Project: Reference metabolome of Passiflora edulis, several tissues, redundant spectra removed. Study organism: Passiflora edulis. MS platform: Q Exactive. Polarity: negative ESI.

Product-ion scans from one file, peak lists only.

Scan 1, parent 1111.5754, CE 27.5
556.2872; 9
555.2838; 100
225.0069; 14
164.9854; 7
152.9854; 3
148.9904; 3
94.9796; 8
80.9639; 29
79.9560; 5

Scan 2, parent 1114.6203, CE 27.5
596.2916; 9
595.2885; 100
315.0485; 6
279.2327; 41
241.0114; 15
223.0007; 7
152.9948; 55
96.9683; 8
78.9577; 42

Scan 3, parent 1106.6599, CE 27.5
453.2811; 7
452.2778; 89
256.2358; 6
255.2325; 100
196.0371; 9
140.0107; 5
78.9577; 18

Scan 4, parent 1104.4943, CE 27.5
628.2115; 17
627.2092; 100
552.1958; 9
551.1935; 45
495.1673; 15
481.1493; 8
476.2778; 27
171.0054; 8
152.9948; 7
78.9577; 43

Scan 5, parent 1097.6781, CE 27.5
578.2707; 3
577.2686; 4
505.3123; 8
504.3093; 78
280.2361; 6
279.2327; 100
78.9577; 6

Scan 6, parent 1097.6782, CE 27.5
505.3130; 10
504.3095; 100
280.2361; 7
279.2328; 88
224.0687; 8
168.0422; 3
78.9578; 16

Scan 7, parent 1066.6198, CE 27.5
572.2914; 9
571.2884; 100
315.0484; 6
255.2326; 47
241.0113; 21
152.9948; 35
96.9683; 7
78.9577; 30

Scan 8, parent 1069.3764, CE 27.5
593.1512; 13
448.0968; 9
447.0929; 100
357.0614; 26
327.0508; 94
299.0558; 18
298.0477; 10
297.0404; 15
284.0323; 8
133.0284; 11

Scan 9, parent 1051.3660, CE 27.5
578.1596; 14
577.1558; 100
413.0873; 11
357.0616; 18
327.0508; 52
309.0404; 31
299.0558; 10
298.0477; 8
297.0404; 9
133.0284; 6

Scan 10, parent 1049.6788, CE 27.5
554.3461; 5
481.3128; 8
480.3093; 96
256.2360; 6
255.2326; 100
224.0688; 8
78.9577; 15

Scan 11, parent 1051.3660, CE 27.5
578.1596; 14
577.1558; 100
413.0873; 11
357.0616; 18
327.0508; 52
309.0404; 31
299.0558; 10
298.0477; 8
297.0404; 9
133.0284; 6

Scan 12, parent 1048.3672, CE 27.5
588.1355; 7
562.1280; 9
561.1245; 100
475.0879; 70
459.0932; 10
415.0668; 16
399.0718; 15
385.0562; 14
369.0611; 21
339.0504; 11

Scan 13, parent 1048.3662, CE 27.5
562.1281; 11
561.1245; 100
475.0880; 80
459.0924; 8
415.0665; 18
399.0718; 19
385.0560; 17
369.0611; 22
339.0508; 14
327.0505; 10

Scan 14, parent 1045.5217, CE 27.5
983.5206; 7
927.4953; 7
277.2171; 6
175.0239; 100
157.0134; 6
139.0027; 4
115.0025; 54
111.0075; 4
87.0074; 39
83.0125; 4

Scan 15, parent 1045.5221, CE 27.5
983.5226; 5
941.5104; 4
927.4944; 7
277.2172; 4
175.0239; 100
157.0133; 6
139.0027; 4
115.0025; 54
87.0075; 39
83.0125; 4

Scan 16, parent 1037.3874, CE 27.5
578.1596; 9
577.1559; 100
473.1093; 7
413.0878; 11
357.0616; 17
327.0509; 49
309.0405; 30
299.0560; 9
298.0480; 7
297.0404; 9

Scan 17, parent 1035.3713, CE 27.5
339.1236; 21
309.0766; 20
163.0603; 55
161.0446; 26
149.0446; 18
113.0233; 29
101.0232; 100
89.0231; 22
83.0125; 25
73.0282; 63

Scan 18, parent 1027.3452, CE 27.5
369.1342; 100
354.1104; 22
339.0870; 40
311.0915; 14
195.0656; 18
165.0549; 24
150.0314; 21
101.0232; 29
73.0282; 25
71.0125; 27

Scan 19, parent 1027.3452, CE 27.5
369.1339; 100
354.1104; 23
339.0870; 41
195.0657; 18
165.0547; 23
150.0312; 22
113.0233; 13
101.0232; 28
73.0282; 23
71.0125; 26

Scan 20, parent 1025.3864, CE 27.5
464.2215; 9
463.2182; 100
253.0923; 6
227.1282; 6
184.1416; 4
183.1382; 84
165.1275; 9
101.0232; 5
89.0231; 3
71.0125; 5

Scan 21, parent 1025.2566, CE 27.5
594.1529; 10
593.1512; 100
447.0935; 12
431.0974; 17
327.0505; 9
311.0558; 12
286.0446; 6
285.0405; 81
284.0330; 10
283.0607; 8

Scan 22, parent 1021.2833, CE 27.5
594.1542; 12
593.1509; 100
489.1047; 6
429.0820; 5
399.0722; 30
369.0614; 38
339.0508; 8
313.0716; 6
312.0641; 5
298.0490; 6

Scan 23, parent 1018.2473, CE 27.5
592.1388; 9
591.1354; 100
505.0988; 81
489.1041; 16
415.0670; 18
399.0721; 14
385.0564; 20
369.0614; 28
367.0453; 9
339.0510; 14

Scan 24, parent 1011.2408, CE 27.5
564.1442; 12
563.1404; 100
473.1079; 5
447.0920; 13
443.0977; 7
383.0769; 18
357.0610; 7
353.0663; 28
327.0506; 7
297.0767; 11

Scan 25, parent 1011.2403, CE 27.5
564.1434; 10
563.1403; 100
473.1093; 5
447.0928; 12
443.0983; 6
383.0771; 13
357.0609; 4
353.0663; 20
327.0508; 6
297.0760; 8

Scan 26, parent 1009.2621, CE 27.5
577.1560; 59
431.0982; 100
341.0666; 33
323.0563; 9
311.0560; 97
297.0404; 21
283.0611; 51
282.0535; 11
281.0453; 10
269.0451; 8

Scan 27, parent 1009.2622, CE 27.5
577.1559; 56
432.1017; 9
431.0981; 100
357.0614; 45
327.0509; 54
299.0550; 12
298.0480; 40
297.0404; 25
285.0403; 15
133.0284; 9

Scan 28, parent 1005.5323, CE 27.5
572.2912; 11
571.2885; 100
315.0485; 6
256.2359; 3
255.2325; 49
241.0114; 21
152.9948; 39
96.9684; 7
78.9577; 35

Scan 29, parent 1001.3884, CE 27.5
1001.3879; 41
983.3782; 9
970.3652; 18
969.3622; 78
780.3165; 16
779.3144; 100
747.2889; 50
279.1136; 19
134.0602; 22
71.0125; 14
